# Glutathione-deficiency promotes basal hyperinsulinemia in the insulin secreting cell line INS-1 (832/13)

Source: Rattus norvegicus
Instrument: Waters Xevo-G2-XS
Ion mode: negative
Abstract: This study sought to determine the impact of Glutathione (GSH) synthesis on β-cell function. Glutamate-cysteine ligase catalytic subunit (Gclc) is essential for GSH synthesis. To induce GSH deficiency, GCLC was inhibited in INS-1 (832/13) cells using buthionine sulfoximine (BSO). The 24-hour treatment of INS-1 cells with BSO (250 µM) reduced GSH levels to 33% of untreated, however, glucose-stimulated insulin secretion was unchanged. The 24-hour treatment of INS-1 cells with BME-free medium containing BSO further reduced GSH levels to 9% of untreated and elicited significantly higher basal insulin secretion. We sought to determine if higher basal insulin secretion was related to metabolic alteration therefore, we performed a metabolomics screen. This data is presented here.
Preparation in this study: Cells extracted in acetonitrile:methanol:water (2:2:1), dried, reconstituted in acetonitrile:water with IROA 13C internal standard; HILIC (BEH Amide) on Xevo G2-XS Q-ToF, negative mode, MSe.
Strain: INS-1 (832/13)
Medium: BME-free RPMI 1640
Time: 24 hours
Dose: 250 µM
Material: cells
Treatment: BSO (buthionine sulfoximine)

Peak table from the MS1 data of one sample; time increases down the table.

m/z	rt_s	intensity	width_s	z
233.923	207	7.4e3	4	-
249.054	207	5.4e4	3	1
219.042	207	3.3e4	3	1
223.039	207	3.2e4	3	-
469.139	207	1.8e4	57	1
313.907	207	1.0e4	5	-
372.105	207	8.6e3	27	-
166.834	207	7.7e3	27	-
277.090	207	5.9e3	3	-
224.064	207	5.4e3	4	-
258.056	207	5.1e3	2	-
219.045	208	3.4e4	4	1
336.898	208	1.8e4	5	-
164.837	208	1.6e4	29	-
162.041	208	1.6e4	8	1
234.923	208	1.0e4	3	-
345.253	208	8.5e3	5	-
468.367	208	7.4e3	4	1
344.250	208	6.6e3	4	-
182.012	208	7.6e3	2	-
208.933	208	3.9e4	4	-
210.930	208	1.7e4	4	-
348.053	208	1.1e4	5	1
236.057	208	7.5e3	4	-
286.910	209	1.4e4	4	1
162.839	209	2.1e4	20	-
119.035	209	4.8e3	18	-
236.054	209	7.0e3	3	-
229.116	209	4.9e3	3	-
157.906	210	1.1e4	7	-
295.105	210	9.5e3	3	1
222.076	210	2.4e4	3	-
155.910	210	1.3e4	7	-
276.978	210	9.1e3	4	-
299.220	210	5.2e3	5	-
293.180	211	1.3e4	3	-
292.178	211	7.6e3	3	-
164.071	211	6.3e4	3	1
330.167	211	2.4e4	4	-
329.164	211	2.0e4	5	-
221.058	211	1.2e4	2	-
328.160	211	7.1e3	5	-
407.278	211	3.7e4	4	1
191.038	211	2.6e4	18	1
136.891	211	5.2e3	17	-
134.893	212	1.4e4	18	-
460.303	212	6.0e3	4	-
192.990	212	5.6e3	3	-
208.061	212	1.9e4	4	1
205.157	212	5.7e3	4	-
597.182	212	5.8e4	5	1
241.118	212	5.4e4	3	1
207.161	212	4.6e4	3	-
206.158	212	2.2e4	3	-
252.442	212	1.7e4	2	-
249.145	212	1.5e4	3	-
555.349	212	8.7e3	6	1
182.929	212	6.2e3	4	-
118.039	212	5.6e3	9	-
227.066	213	5.7e3	15	-
147.031	214	2.2e4	17	-
223.039	214	2.7e4	3	-
278.162	214	5.1e3	2	-
186.044	215	2.7e4	2	-
270.976	215	1.0e4	3	-
89.023	215	9.8e3	3	-
221.013	215	7.1e3	3	-
189.051	215	5.3e3	3	-
132.011	216	8.4e3	3	1
248.973	217	1.5e4	15	-
213.077	217	5.4e4	56	-
212.223	218	2.2e4	50	-
568.267	219	8.0e3	4	1
570.283	220	5.0e3	4	1
267.067	220	5.2e4	6	1
207.113	220	7.9e3	4	-
619.288	221	6.5e3	3	-
524.298	221	2.3e4	4	1
180.052	221	6.1e3	3	-
599.318	222	5.2e3	3	1
199.804	222	5.2e3	24	-
248.970	222	1.4e4	2	-
269.108	222	8.7e3	3	-
522.281	222	7.6e3	4	1
268.105	222	4.9e3	2	-
195.810	222	8.8e3	24	-
214.071	223	2.0e4	49	-
197.807	223	1.1e4	24	-
431.228	224	5.1e3	4	1
321.065	224	2.2e4	4	1
263.402	224	3.8e4	3	-
142.049	225	3.7e4	3	1
348.084	225	1.5e4	3	1
531.155	225	3.9e4	2	1
174.076	225	1.3e4	3	1
454.150	225	4.9e3	4	-
189.039	225	1.2e4	3	-
167.082	226	9.8e3	3	1
513.109	226	7.6e3	2	-
568.266	226	5.4e3	3	-
201.069	226	2.7e4	3	1
246.061	226	1.8e4	4	-
303.018	226	8.1e3	3	-
158.027	226	7.0e3	3	-
436.102	226	6.0e3	3	1
330.038	226	5.7e3	3	-
267.063	226	2.6e4	3	1
130.086	227	1.8e4	6	1
619.288	228	7.3e4	3	1
599.320	228	5.7e4	3	1
262.091	228	4.7e4	4	-
316.096	228	5.4e3	5	1
235.039	229	1.8e4	3	-
248.970	229	1.3e4	6	-
597.304	230	2.7e4	3	1
161.841	230	5.5e3	9	-
258.052	231	6.0e3	4	-
237.138	231	6.1e4	3	-
236.133	231	2.8e4	3	-
235.130	231	6.2e3	2	-
227.103	231	5.2e3	3	-
215.080	232	1.3e4	4	1
167.013	233	8.7e3	3	-
526.288	233	5.7e3	7	1
571.286	233	2.3e4	3	1
255.821	233	1.4e4	9	-
221.841	233	8.8e3	9	1
572.287	233	5.7e3	2	1
619.288	234	4.4e4	2	1
257.819	234	1.3e4	9	-
160.841	234	1.6e4	31	-
219.845	234	1.3e4	9	-
569.274	234	5.3e3	5	-
126.018	234	5.2e3	13	-
201.025	234	7.4e3	8	1
599.320	235	3.4e4	2	1
253.048	235	6.0e3	2	-
597.304	236	2.0e4	3	1
94.979	237	7.0e3	19	-
241.168	237	6.6e3	6	-
255.232	237	9.2e3	36	-
248.973	238	1.4e4	18	-
236.079	238	9.4e3	4	-
253.051	239	7.2e3	7	-
283.029	239	6.8e3	6	-
121.028	239	6.4e3	3	1
164.308	239	8.0e4	2	-
173.101	239	4.0e4	4	-
164.919	239	2.1e4	3	-
103.055	239	1.7e4	4	-
172.098	239	1.6e4	4	-
246.074	239	1.0e4	5	1
325.184	239	8.5e3	15	-
571.288	239	3.4e4	2	1
351.131	239	2.1e4	3	1
260.073	239	4.9e3	8	-
256.060	240	1.4e4	5	1
569.271	240	7.9e3	3	1
540.179	240	7.3e3	8	1
237.090	240	5.8e3	10	-
314.066	240	5.2e3	12	1
390.143	240	1.1e4	6	-
656.398	240	8.6e3	3	1
328.213	240	6.0e3	4	1
464.302	240	4.0e4	3	1
469.144	240	1.0e4	9	-
442.141	240	9.5e3	9	1
373.101	240	8.8e3	9	1
360.176	240	5.2e3	5	-
261.041	241	1.1e4	7	-
429.154	241	9.6e3	4	1
267.067	241	7.5e3	9	-
116.050	241	4.6e4	4	1
142.066	241	2.4e4	4	1
203.341	241	2.3e4	2	-
398.108	241	1.8e4	13	1
159.092	241	1.2e4	4	1
371.104	241	2.3e4	9	1
298.141	241	8.1e3	4	-
342.167	242	1.9e4	5	-
425.123	242	6.2e3	13	-
367.106	242	3.5e4	8	1
366.109	242	7.6e3	8	-
356.159	244	6.2e3	5	-
317.148	245	1.2e4	5	1
258.922	245	9.6e3	5	-
305.146	245	8.3e3	4	-
313.098	245	8.1e3	4	-
132.867	245	5.3e3	9	-
130.350	245	7.2e4	4	-
136.107	245	5.2e4	5	-
215.033	245	4.2e4	11	1
130.843	245	3.3e4	4	-
476.260	245	2.1e4	5	1
349.127	245	1.9e4	4	1
160.841	245	1.1e4	8	-
282.085	245	1.0e4	4	-
414.245	245	5.4e3	4	1
188.046	245	4.8e3	4	-
283.163	245	5.0e4	4	1
135.103	245	1.5e4	4	-
179.055	245	8.1e3	11	-
172.956	245	6.1e3	8	1
343.171	245	6.0e3	7	1
198.074	246	7.1e3	7	1
251.071	246	5.9e4	4	1
195.134	246	5.2e3	7	-
328.212	247	9.6e3	2	-
311.180	247	1.1e4	5	-
210.155	247	8.2e3	4	-
311.185	247	1.2e4	2	-
162.838	247	1.1e4	8	-
310.182	247	7.2e3	4	-
357.064	248	4.8e3	3	-
255.232	248	8.8e3	13	-
431.226	249	6.3e3	3	1
369.177	251	5.4e3	5	1
413.203	251	1.6e4	5	1
128.034	252	2.3e4	3	1
226.150	252	1.9e4	4	-
195.135	252	1.4e4	3	-
196.060	252	5.2e3	3	-
225.144	252	8.4e3	3	-
165.032	253	7.6e4	3	1
295.106	253	5.3e3	4	1
153.065	253	5.0e4	1	1
189.065	253	5.2e3	4	-
317.149	254	5.5e3	2	-
414.244	254	5.3e3	3	1
333.122	254	4.9e4	2	1
136.107	254	2.6e4	4	-
198.074	254	1.7e4	3	-
204.019	254	1.2e4	4	1
130.350	255	6.2e4	4	-
130.843	255	2.4e4	3	-
621.263	255	9.8e3	2	-
135.103	255	7.7e3	4	-
299.455	256	7.3e4	3	1
806.290	256	7.3e4	2	1
468.189	256	6.1e4	2	1
721.201	256	4.7e4	2	1
305.157	256	3.5e4	3	-
904.268	256	2.6e4	2	1
975.341	256	2.2e4	2	1
636.109	256	1.2e4	2	1
1073.317	256	1.0e4	2	1
304.155	256	8.4e3	3	-
1059.306	256	7.2e3	1	1
550.189	256	6.8e3	3	1
1144.388	256	6.7e3	2	1
892.253	256	6.0e3	2	1
643.258	256	6.0e3	2	1
805.162	256	5.8e3	2	1
891.253	256	5.7e3	2	-
719.243	256	5.4e3	2	-
735.217	256	7.2e4	2	1
650.127	256	3.8e4	2	1
467.059	256	1.8e4	3	1
819.180	256	1.6e4	2	1
383.099	256	1.3e4	3	1
1002.250	256	8.2e3	2	1
734.089	256	6.2e3	2	-
481.076	256	7.0e4	3	1
833.193	256	1.5e4	2	1
565.036	256	1.2e4	3	1
748.106	256	1.2e4	3	1
917.158	256	7.5e3	2	1
931.169	256	6.0e3	2	-
988.225	256	5.9e3	2	1
664.143	256	5.0e4	3	1
762.120	256	1.4e4	3	-
663.014	256	6.9e3	3	1
860.099	256	5.8e3	3	1
593.069	257	5.7e4	3	1
579.053	257	4.6e4	3	1
312.025	257	1.9e4	4	1
395.986	257	1.8e4	3	-
691.047	257	1.6e4	3	1
677.030	257	1.5e4	3	1
775.009	257	1.0e4	3	1
228.339	257	9.6e3	3	-
743.874	257	7.0e3	4	-
846.087	257	6.1e3	3	-
237.056	257	5.9e3	5	-
760.994	257	5.2e3	3	-
1010.898	257	5.2e3	3	-
234.083	257	5.1e3	5	-
410.002	257	7.5e4	4	1
326.041	257	4.4e4	5	1
493.964	257	1.8e4	3	-
425.021	257	1.5e4	5	-
789.022	257	9.4e3	3	1
591.940	257	8.7e3	3	-
689.919	257	8.4e3	4	-
757.885	257	6.9e3	4	-
925.810	257	5.8e3	4	-
507.979	257	6.0e4	4	1
939.826	257	9.3e3	4	-
941.828	257	7.1e3	2	-
841.847	257	6.7e3	4	-
426.016	258	2.7e4	5	1
703.934	258	1.9e4	5	1
855.863	258	6.0e3	4	1
605.957	258	2.4e4	4	1
522.997	258	1.2e4	5	-
387.154	258	9.4e3	3	1
1037.801	258	5.6e3	4	-
953.844	258	7.9e3	5	1
523.993	259	2.7e4	5	1
1051.822	259	4.9e3	5	1
619.972	259	3.9e4	5	1
717.949	259	2.6e4	6	1
815.928	259	9.3e3	6	-
801.911	259	8.6e3	5	-
817.926	259	5.0e3	7	-
128.958	260	1.2e4	9	-
658.780	260	8.2e3	9	-
574.820	260	7.0e3	3	-
310.896	260	6.9e3	6	-
302.064	260	6.6e3	4	-
770.775	260	3.2e4	7	1
316.080	260	2.8e4	4	-
672.795	260	2.7e4	8	1
854.736	260	2.1e4	8	1
756.758	260	1.2e4	8	1
840.723	260	6.9e3	9	-
858.731	260	6.2e3	8	-
938.700	260	4.9e3	9	-
336.971	260	1.0e4	6	-
414.056	260	5.4e3	4	-
512.035	260	5.3e3	4	-
952.715	261	1.4e4	7	1
868.752	261	6.0e4	6	1
772.771	261	1.9e4	7	-
590.838	261	9.4e3	8	-
574.816	261	7.4e3	6	-
524.855	261	5.3e3	7	-
774.768	261	5.1e3	7	-
686.812	261	5.3e4	6	1
966.732	261	4.2e4	6	1
970.728	262	1.0e4	6	-
255.254	262	9.7e3	3	-
604.860	262	9.0e3	5	-
1052.689	262	8.3e3	7	-
434.947	262	8.0e3	8	-
1150.671	262	6.3e3	7	-
139.975	262	6.2e3	5	-
339.264	262	6.1e3	3	-
784.789	262	5.8e4	6	1
1064.711	262	2.7e4	5	1
886.763	262	1.9e4	5	1
588.834	262	1.7e4	7	1
226.936	262	1.1e4	8	-
872.748	262	1.0e4	7	-
328.901	262	9.8e3	8	-
788.785	262	9.1e3	6	-
426.879	262	7.8e3	7	-
1060.742	262	6.2e3	5	1
871.754	262	5.8e3	7	-
330.898	262	5.2e3	8	-
1196.677	262	5.1e3	4	1
980.746	262	6.8e4	5	1
157.217	262	5.0e4	4	-
1078.725	262	3.9e4	4	1
59.014	262	2.7e4	5	-
1176.702	262	2.2e4	4	1
984.739	262	1.6e4	5	1
335.928	262	1.0e4	4	-
1068.705	262	8.7e3	5	-
918.757	262	7.1e3	5	-
690.808	262	6.4e3	6	-
820.785	262	6.4e3	5	-
976.777	262	5.9e3	5	1
722.807	262	5.6e3	5	-
433.906	262	5.5e3	4	-
353.288	262	7.9e4	3	1
618.845	262	6.8e4	5	1
940.811	262	6.6e4	3	1
926.795	262	5.7e4	3	1
650.874	262	5.2e4	3	1
454.918	262	4.3e4	4	1
716.823	262	4.3e4	4	1
1038.789	262	3.9e4	2	1
520.867	262	3.9e4	5	1
451.309	262	3.8e4	3	-
647.134	262	3.7e4	3	-
1024.771	262	3.6e4	3	1
748.850	262	3.5e4	3	1
814.801	262	3.0e4	4	1
549.136	262	3.0e4	3	-
552.896	262	2.9e4	3	1
356.942	262	2.9e4	4	1
846.830	262	2.3e4	3	1
1122.750	262	2.2e4	3	1
1136.769	262	2.2e4	2	1
636.856	262	2.1e4	4	-
912.778	262	1.9e4	3	1
734.834	262	1.8e4	3	-
1162.687	262	1.7e4	5	1
832.813	262	1.6e4	3	-
